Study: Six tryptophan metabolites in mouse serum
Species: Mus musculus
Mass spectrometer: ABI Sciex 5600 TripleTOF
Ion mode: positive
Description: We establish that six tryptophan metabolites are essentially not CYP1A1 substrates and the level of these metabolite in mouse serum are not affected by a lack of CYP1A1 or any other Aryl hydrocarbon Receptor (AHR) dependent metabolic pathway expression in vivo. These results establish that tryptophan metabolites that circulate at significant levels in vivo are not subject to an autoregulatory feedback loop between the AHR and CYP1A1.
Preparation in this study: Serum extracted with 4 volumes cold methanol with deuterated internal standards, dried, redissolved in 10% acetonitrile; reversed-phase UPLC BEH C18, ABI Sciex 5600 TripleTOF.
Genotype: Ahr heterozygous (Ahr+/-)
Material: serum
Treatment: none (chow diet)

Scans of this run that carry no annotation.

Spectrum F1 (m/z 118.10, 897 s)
m/z:
55.9365; 58.0644; 58.9034; 59.0730; 59.9313; 61.9275; 71.9243; 72.9356; 76.9329
Rel. Int.:
7; 100; 5; 23; 12; 9; 8; 8; 16

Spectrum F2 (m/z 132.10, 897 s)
m/z:
61.9273; 61.9347; 62.9281; 72.9382; 90.9439; 102.9548; 103.9542
Rel. Int.:
26; 8; 100; 3; 9; 3; 49

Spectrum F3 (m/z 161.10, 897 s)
m/z:
91.0583; 119.0850; 133.0603; 146.0842; 161.0972
Rel. Int.:
5; 10; 23; 59; 100

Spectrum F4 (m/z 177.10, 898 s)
m/z:
59.9300; 77.0363; 91.0570; 94.8970; 121.0354; 131.0814; 135.9247; 135.9373; 149.0244
Rel. Int.:
4; 4; 13; 45; 35; 42; 100; 16; 39

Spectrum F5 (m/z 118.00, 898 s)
m/z:
55.9329; 57.9325; 58.0652; 59.0724; 59.9277; 59.9318; 61.9242; 61.9291; 71.9270; 76.9328
Rel. Int.:
7; 6; 100; 16; 9; 2; 4; 11; 4; 22

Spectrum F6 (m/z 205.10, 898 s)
m/z:
81.0735; 95.0842; 123.0723; 123.0818; 123.0912; 123.1213; 144.0983
Rel. Int.:
5; 10; 24; 100; 24; 18; 13

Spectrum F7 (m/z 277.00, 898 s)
m/z:
57.0713; 57.9324; 71.0863; 104.1056; 105.0674; 119.0435; 147.0771; 166.9433; 189.1550; 235.1669
Rel. Int.:
15; 10; 16; 47; 27; 14; 16; 25; 18; 100

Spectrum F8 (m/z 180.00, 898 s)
m/z:
108.0808; 162.1334
Rel. Int.:
41; 100

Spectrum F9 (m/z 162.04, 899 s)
m/z:
57.9341; 70.0643; 72.0461; 73.0279; 88.0731; 99.9623; 99.9697; 116.0727; 146.0974; 147.1024
Rel. Int.:
6; 14; 7; 100; 10; 3; 12; 83; 7; 23

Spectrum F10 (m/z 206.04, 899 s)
m/z:
124.0830
Rel. Int.:
100

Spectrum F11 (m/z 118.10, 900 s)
m/z:
55.9331; 58.0645; 59.0729; 59.9281; 61.9266; 72.0839; 72.9378; 76.9324; 89.9376
Rel. Int.:
10; 100; 35; 8; 9; 2; 6; 11; 19

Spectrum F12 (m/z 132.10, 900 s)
m/z:
62.9286; 88.9349; 90.9018; 102.9537; 103.9533
Rel. Int.:
100; 10; 5; 8; 69

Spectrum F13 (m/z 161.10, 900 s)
m/z:
77.0434; 103.0533; 133.0611; 146.0744; 146.0859; 161.1009
Rel. Int.:
18; 7; 43; 25; 87; 100

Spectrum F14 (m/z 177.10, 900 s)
m/z:
59.9286; 65.0378; 77.0360; 93.0345; 94.9005; 107.0805; 121.0342; 121.1037; 135.9208; 149.0207
Rel. Int.:
5; 5; 27; 12; 90; 25; 40; 30; 100; 98

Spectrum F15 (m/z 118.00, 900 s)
m/z:
58.0647; 59.0733; 59.9299; 61.9276; 71.9311; 72.9368; 76.9308; 76.9381
Rel. Int.:
100; 15; 20; 7; 4; 3; 10; 5

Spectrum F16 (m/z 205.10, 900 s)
m/z:
67.0504; 93.0719; 123.0798; 135.1136
Rel. Int.:
5; 3; 100; 4

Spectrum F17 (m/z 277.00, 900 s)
m/z:
91.0506; 93.0665; 98.9769; 116.9860; 123.0810; 159.1204; 161.1352; 165.0904; 167.0149; 196.9571; 209.9244; 213.1579; 217.1997; 235.1567
Rel. Int.:
37; 56; 77; 21; 86; 49; 99; 100; 50; 82; 56; 57; 57; 30

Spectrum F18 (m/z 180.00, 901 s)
m/z:
67.0518; 73.0277; 108.0856; 120.9527
Rel. Int.:
57; 100; 24; 51

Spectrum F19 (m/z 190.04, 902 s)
m/z:
103.9569
Rel. Int.:
100

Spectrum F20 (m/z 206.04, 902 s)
m/z:
73.0249; 124.0849
Rel. Int.:
38; 100

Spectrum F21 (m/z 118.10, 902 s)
m/z:
58.0648; 59.0734; 59.9288; 61.9310; 71.9287; 72.9372; 76.9320
Rel. Int.:
100; 20; 15; 13; 6; 19; 31

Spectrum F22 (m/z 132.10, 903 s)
m/z:
62.9280; 63.9290; 90.9040; 90.9351; 103.9533
Rel. Int.:
100; 4; 25; 5; 11

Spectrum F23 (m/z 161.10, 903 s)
m/z:
74.9366; 77.0354; 91.0523; 118.0476; 121.0727; 128.0606; 133.0708; 144.0594; 146.0970
Rel. Int.:
15; 22; 32; 18; 19; 19; 100; 41; 31

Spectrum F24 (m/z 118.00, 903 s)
m/z:
58.0652; 58.9424; 59.0731; 59.9298; 61.9277; 72.9357; 76.9324; 89.9377
Rel. Int.:
100; 3; 45; 28; 8; 7; 26; 7

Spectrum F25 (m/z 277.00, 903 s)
m/z:
57.0684; 86.1014; 203.1034; 235.1768; 259.1989
Rel. Int.:
49; 40; 62; 100; 70

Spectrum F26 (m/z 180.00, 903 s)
m/z:
108.0798
Rel. Int.:
100

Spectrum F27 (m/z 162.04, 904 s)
m/z:
57.9338; 58.9427; 70.0657; 73.0292; 99.9648; 116.0748; 117.0533; 120.0797; 144.0671; 146.0729; 146.0964
Rel. Int.:
6; 2; 4; 100; 12; 76; 3; 9; 19; 10; 5

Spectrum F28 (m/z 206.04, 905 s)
m/z:
73.0272; 119.0178; 123.0790
Rel. Int.:
13; 16; 100

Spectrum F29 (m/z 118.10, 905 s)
m/z:
56.0496; 58.0646; 59.0725; 59.9291; 61.9270; 72.0809; 76.9324; 89.9328
Rel. Int.:
3; 100; 27; 15; 10; 4; 37; 11

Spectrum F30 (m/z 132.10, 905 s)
m/z:
61.9245; 62.9282; 86.0940; 90.9014; 103.9531
Rel. Int.:
3; 100; 6; 10; 21

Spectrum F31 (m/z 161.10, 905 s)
m/z:
56.9416; 91.0554; 115.0537; 133.0645; 133.0983
Rel. Int.:
44; 14; 15; 100; 100

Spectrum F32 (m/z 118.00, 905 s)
m/z:
55.9374; 58.0651; 59.0735; 59.9303; 61.9258; 71.9332; 76.9316; 87.9348; 89.9328; 91.0557
Rel. Int.:
7; 100; 42; 22; 13; 11; 17; 4; 4; 6

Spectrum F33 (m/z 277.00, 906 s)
m/z:
67.0516; 113.0555; 135.0802; 215.1754; 235.1581; 259.2065; 268.9979
Rel. Int.:
50; 65; 71; 67; 94; 74; 100

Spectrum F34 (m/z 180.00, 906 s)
m/z:
73.0254
Rel. Int.:
100

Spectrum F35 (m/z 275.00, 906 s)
m/z:
118.9201; 141.8650; 187.1508; 215.8674; 217.1221; 232.1472; 233.1515; 247.1009
Rel. Int.:
24; 13; 15; 24; 100; 62; 58; 34

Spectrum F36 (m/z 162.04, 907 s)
m/z:
70.0637; 73.0281; 116.0699; 126.9694; 134.0774; 144.0688; 147.1035
Rel. Int.:
17; 100; 53; 3; 9; 15; 10

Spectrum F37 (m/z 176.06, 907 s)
m/z:
92.9047; 130.0625; 146.0883
Rel. Int.:
27; 94; 100

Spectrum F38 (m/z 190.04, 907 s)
m/z:
131.9001
Rel. Int.:
100

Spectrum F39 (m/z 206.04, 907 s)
m/z:
121.1036; 124.0785; 160.0988
Rel. Int.:
66; 100; 19

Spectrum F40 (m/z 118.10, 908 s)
m/z:
57.9328; 58.0647; 59.0726; 59.9301; 61.9243; 72.9363; 76.9308; 87.9408; 89.9048
Rel. Int.:
6; 100; 42; 6; 4; 14; 22; 6; 5

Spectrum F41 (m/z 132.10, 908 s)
m/z:
62.9294; 73.9360; 90.9033; 102.9544; 103.9576; 103.9669
Rel. Int.:
100; 2; 37; 11; 34; 8

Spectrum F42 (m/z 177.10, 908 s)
m/z:
57.9360; 59.9314; 65.0370; 79.0538; 91.0561; 93.0721; 94.8989; 98.9658; 100.9592; 107.0889; 121.0255; 121.0355; 135.1147; 135.9262; 149.0238; 149.0297; 159.0873
Rel. Int.:
3; 13; 7; 9; 16; 10; 82; 7; 10; 14; 27; 5; 23; 100; 8; 37; 29

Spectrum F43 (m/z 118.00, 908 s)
m/z:
55.0520; 58.0649; 59.0727; 59.9303; 71.9283; 72.9381; 76.9302; 89.9399
Rel. Int.:
2; 100; 33; 8; 8; 8; 19; 5

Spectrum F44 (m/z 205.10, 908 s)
m/z:
55.0510; 67.0505; 79.0528; 80.0471; 91.0514; 93.0707; 95.0833; 105.0701; 107.0843; 123.0799; 135.1147; 149.0250; 156.9717; 187.1490
Rel. Int.:
11; 13; 10; 10; 4; 11; 11; 8; 12; 100; 22; 14; 19; 11

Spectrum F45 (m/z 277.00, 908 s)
m/z:
93.0687; 95.0877; 128.0612; 217.1949; 256.0224
Rel. Int.:
30; 61; 53; 23; 100

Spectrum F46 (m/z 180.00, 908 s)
m/z:
73.0296
Rel. Int.:
100

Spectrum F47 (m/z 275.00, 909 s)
m/z:
57.0711; 107.0858; 159.1123; 217.1219; 229.1962; 232.1454; 233.1516; 233.8710
Rel. Int.:
7; 3; 6; 18; 9; 100; 19; 5

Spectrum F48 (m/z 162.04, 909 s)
m/z:
70.0624; 73.0289; 91.0536; 98.9609; 116.0692; 143.9604; 144.0744; 146.0935; 147.1029
Rel. Int.:
19; 100; 7; 12; 34; 12; 12; 25; 9

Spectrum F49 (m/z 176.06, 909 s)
m/z:
134.9280; 158.0420
Rel. Int.:
92; 100

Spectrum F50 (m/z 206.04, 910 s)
m/z:
73.0307; 88.0748; 124.0827; 160.0979
Rel. Int.:
60; 49; 20; 100

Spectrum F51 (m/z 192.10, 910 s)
m/z:
192.1783
Rel. Int.:
100

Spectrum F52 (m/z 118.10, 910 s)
m/z:
58.0642; 59.0732; 59.9292; 61.9278; 72.9406; 76.9301; 89.9291; 89.9378
Rel. Int.:
100; 20; 7; 7; 8; 18; 2; 4

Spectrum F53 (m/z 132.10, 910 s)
m/z:
61.9249; 62.9278; 63.9267; 103.9543
Rel. Int.:
10; 100; 7; 55

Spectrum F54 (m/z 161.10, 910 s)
m/z:
55.9339; 57.9337; 72.0446; 117.0674; 131.0531; 133.0682; 133.1019; 146.0867
Rel. Int.:
10; 20; 17; 29; 15; 31; 69; 100

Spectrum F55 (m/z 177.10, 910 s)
m/z:
57.9314; 59.9272; 59.9327; 65.0375; 77.0368; 79.0502; 81.0684; 91.0506; 93.0680; 94.8987; 107.0809; 119.0805; 121.0316; 121.0982; 135.1158; 135.9251; 149.0222; 159.0791
Rel. Int.:
10; 5; 8; 27; 16; 6; 6; 22; 14; 71; 20; 11; 25; 25; 19; 100; 56; 8

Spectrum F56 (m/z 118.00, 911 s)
m/z:
56.9445; 58.0645; 59.0723; 59.9300; 61.9260; 71.9265; 72.9360; 76.9349; 89.9411
Rel. Int.:
3; 100; 31; 21; 14; 13; 6; 15; 11

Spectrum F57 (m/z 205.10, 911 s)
m/z:
79.0518; 81.0678; 91.0530; 93.0740; 109.1061; 115.0548; 121.1036; 123.0800; 135.1101; 149.0265
Rel. Int.:
5; 3; 25; 10; 4; 11; 17; 100; 12; 30

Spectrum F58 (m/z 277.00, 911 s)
m/z:
91.0536; 95.0856; 133.1036; 181.1160; 193.1046; 217.1957; 235.1608
Rel. Int.:
52; 53; 42; 73; 100; 54; 28

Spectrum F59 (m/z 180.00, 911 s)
m/z:
73.0274; 136.0848
Rel. Int.:
100; 34

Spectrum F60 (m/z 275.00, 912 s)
m/z:
55.0569; 91.0543; 105.0732; 215.8664; 256.8875; 257.1454; 257.1783
Rel. Int.:
25; 32; 9; 100; 55; 27; 41

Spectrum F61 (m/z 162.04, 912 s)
m/z:
57.9341; 58.9425; 73.0276; 98.9598; 116.0646; 116.0721; 117.0606; 146.0981
Rel. Int.:
8; 10; 100; 12; 14; 51; 3; 3

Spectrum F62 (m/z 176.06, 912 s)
m/z:
67.0543; 161.0912
Rel. Int.:
65; 100

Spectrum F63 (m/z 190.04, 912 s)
m/z:
124.9657
Rel. Int.:
100

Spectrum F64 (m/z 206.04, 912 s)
m/z:
149.0216; 158.9742; 190.0670
Rel. Int.:
100; 69; 38

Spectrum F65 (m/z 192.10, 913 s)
m/z:
56.9632
Rel. Int.:
100

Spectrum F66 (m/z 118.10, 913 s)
m/z:
55.9340; 58.0647; 59.0719; 59.9301; 61.9275; 72.9364; 76.9336; 99.9530
Rel. Int.:
10; 100; 38; 22; 12; 19; 20; 5

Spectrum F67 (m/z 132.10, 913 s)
m/z:
55.9329; 61.9273; 62.9287; 90.9020; 103.9527; 103.9617
Rel. Int.:
4; 8; 100; 16; 18; 4

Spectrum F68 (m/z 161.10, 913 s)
m/z:
57.9347; 133.0610; 133.0703; 146.0708; 161.1039
Rel. Int.:
19; 37; 28; 29; 100

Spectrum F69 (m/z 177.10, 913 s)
m/z:
59.9317; 65.0405; 67.0543; 77.0439; 79.0522; 91.0509; 93.0316; 93.0677; 94.8992; 95.0885; 121.1032; 135.1151; 135.9251; 135.9389; 149.0200; 149.0252; 159.1113; 161.0992
Rel. Int.:
26; 18; 27; 25; 25; 24; 11; 27; 96; 16; 31; 19; 100; 26; 70; 55; 14; 28

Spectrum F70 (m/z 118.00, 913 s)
m/z:
58.0646; 59.0722; 59.9295; 61.9273; 71.9284; 72.0825; 72.9359; 76.9323
Rel. Int.:
100; 40; 16; 17; 2; 6; 11; 22

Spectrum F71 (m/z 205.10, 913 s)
m/z:
55.0544; 65.0416; 91.0524; 121.1004; 123.0790; 131.0912; 149.0190; 149.1264; 159.0748
Rel. Int.:
9; 7; 12; 23; 100; 14; 40; 8; 16

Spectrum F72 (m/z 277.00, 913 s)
m/z:
57.0687; 83.0460; 95.0899; 161.0571; 217.8585; 235.1732
Rel. Int.:
8; 9; 29; 13; 15; 100

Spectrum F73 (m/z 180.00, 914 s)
m/z:
73.0306; 81.0692
Rel. Int.:
100; 35

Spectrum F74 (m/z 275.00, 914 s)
m/z:
140.0698; 190.0962; 213.1557; 217.1194; 228.8763; 257.1693
Rel. Int.:
98; 86; 61; 31; 94; 100
